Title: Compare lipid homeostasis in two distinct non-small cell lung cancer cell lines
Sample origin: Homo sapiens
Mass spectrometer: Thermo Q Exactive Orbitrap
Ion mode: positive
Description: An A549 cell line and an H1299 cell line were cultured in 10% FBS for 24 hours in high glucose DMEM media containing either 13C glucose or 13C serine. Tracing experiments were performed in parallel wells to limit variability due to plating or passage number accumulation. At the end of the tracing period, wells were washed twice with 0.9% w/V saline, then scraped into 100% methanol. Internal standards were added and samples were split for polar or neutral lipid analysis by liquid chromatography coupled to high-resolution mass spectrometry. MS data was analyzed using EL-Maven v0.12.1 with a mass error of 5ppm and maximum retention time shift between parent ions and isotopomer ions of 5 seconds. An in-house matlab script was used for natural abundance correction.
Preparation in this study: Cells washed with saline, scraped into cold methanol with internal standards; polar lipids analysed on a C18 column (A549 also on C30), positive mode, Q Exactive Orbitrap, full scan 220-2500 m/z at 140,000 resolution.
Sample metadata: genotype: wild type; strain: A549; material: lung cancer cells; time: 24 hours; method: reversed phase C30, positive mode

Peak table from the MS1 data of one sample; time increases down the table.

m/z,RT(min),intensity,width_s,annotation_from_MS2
779.658,19.23,3.6e6,10,
770.629,19.23,2.6e6,11,
775.596,19.23,1.7e6,8,
777.606,19.23,1.4e6,10,
672.640,19.23,1.4e6,9,
801.660,19.25,1.5e7,10,
765.610,19.25,9.8e6,11,
762.599,19.25,7.6e6,10,PC 34:0; C42H84NO8P [M+H]+
775.643,19.25,7.1e6,10,
773.636,19.25,5.7e6,11,
769.623,19.25,2.8e6,10,
772.581,19.25,2.2e6,14,
783.671,19.25,2.0e6,10,
785.682,19.25,1.8e6,8,
787.604,19.25,1.5e6,8,
788.616,19.26,7.0e7,10,C44H87NO8P+
800.657,19.26,1.1e7,10,
798.650,19.26,1.0e7,10,
797.648,19.26,9.3e6,10,
778.576,19.26,1.6e6,8,
791.626,19.28,5.5e7,10,
799.654,19.28,1.3e7,10,
805.673,19.28,7.1e6,11,
746.570,19.29,4.1e7,7,
749.580,19.29,2.1e7,7,
796.645,19.29,7.4e6,10,
804.670,19.29,6.2e6,12,
759.613,19.29,3.4e6,8,
757.610,19.29,3.3e6,7,
758.611,19.29,3.2e6,8,
756.605,19.29,2.4e6,7,
755.601,19.29,2.2e6,8,
809.688,19.29,1.5e6,11,
605.550,19.29,1.4e6,8,
811.667,19.30,6.5e6,9,SM 42:3;O2; C47H91N2O6P [M+H]+
754.570,19.32,3.0e6,8,C43H81NO7P+
832.241,19.33,2.4e6,5,
752.558,19.39,1.6e6,3,
647.645,19.40,1.8e6,12,
712.671,19.42,5.6e6,11,
785.652,19.42,2.0e6,9,SM 40:2;O2; C45H89N2O6P [M+H]+
760.585,19.50,1.2e7,3,
786.602,19.50,7.5e6,3,
763.596,19.50,6.9e6,3,
768.554,19.50,6.9e6,3,
752.558,19.50,3.9e6,5,
773.630,19.50,3.2e6,3,
771.625,19.50,2.7e6,3,
810.600,19.50,2.5e6,3,
755.575,19.50,2.5e6,7,
769.617,19.50,2.1e6,3,
770.622,19.50,2.0e6,3,
812.613,19.50,2.0e6,3,
768.613,19.50,1.9e6,3,
744.591,19.50,1.9e6,3,
813.613,19.50,1.7e6,3,
774.598,19.50,1.7e6,3,
777.610,19.50,1.7e6,3,
780.590,19.50,1.5e6,6,
783.600,19.50,1.4e6,7,
565.567,19.53,6.5e6,6,
610.625,19.53,3.7e6,6,
754.574,19.53,3.1e6,7,
799.670,19.57,2.2e6,9,SM 41:2;O2; C46H91N2O6P [M+H]+
763.596,19.62,2.5e6,3,
786.601,19.62,1.9e6,3,
761.588,19.62,1.8e6,4,
939.849,19.67,7.1e6,8,
985.914,19.67,2.1e6,3,
919.880,19.69,1.8e6,8,
733.585,19.70,3.6e6,7,
730.576,19.72,1.2e7,8,
769.718,19.72,1.8e6,6,
814.776,19.72,1.8e6,8,
772.621,19.76,2.7e6,15,PC O-36:2; C44H86NO7P [M+H]+
780.590,19.77,2.8e6,6,C45H83NO7P+
649.661,19.94,3.8e7,7,
817.698,19.94,1.0e7,9,
700.672,19.94,7.7e6,9,
728.702,19.94,7.3e6,9,
694.718,19.94,5.8e6,8,
835.666,19.94,3.8e6,10,C47H93N2NaO6P+
712.671,19.94,3.6e6,9,
742.718,19.94,3.6e6,9,
726.684,19.94,3.4e6,7,
774.636,19.94,3.2e6,13,PC O-36:1; C44H88NO7P [M+H]+
714.687,19.96,1.2e8,8,C46H88N3O2+
669.629,19.96,8.1e7,7,
813.684,19.96,6.3e7,9,SM 42:2;O2; C47H93N2O6P [M+H]+
686.655,19.96,3.3e7,8,
823.718,19.96,5.1e6,9,
821.711,19.96,4.5e6,9,
827.731,19.96,3.0e6,9,
725.396,20.00,1.8e6,6,
791.682,20.09,3.0e6,10,
816.648,20.09,2.0e6,14,
801.715,20.09,1.6e6,9,
787.669,20.10,2.0e7,10,
939.849,20.10,1.3e7,7,
984.910,20.10,4.8e6,3,
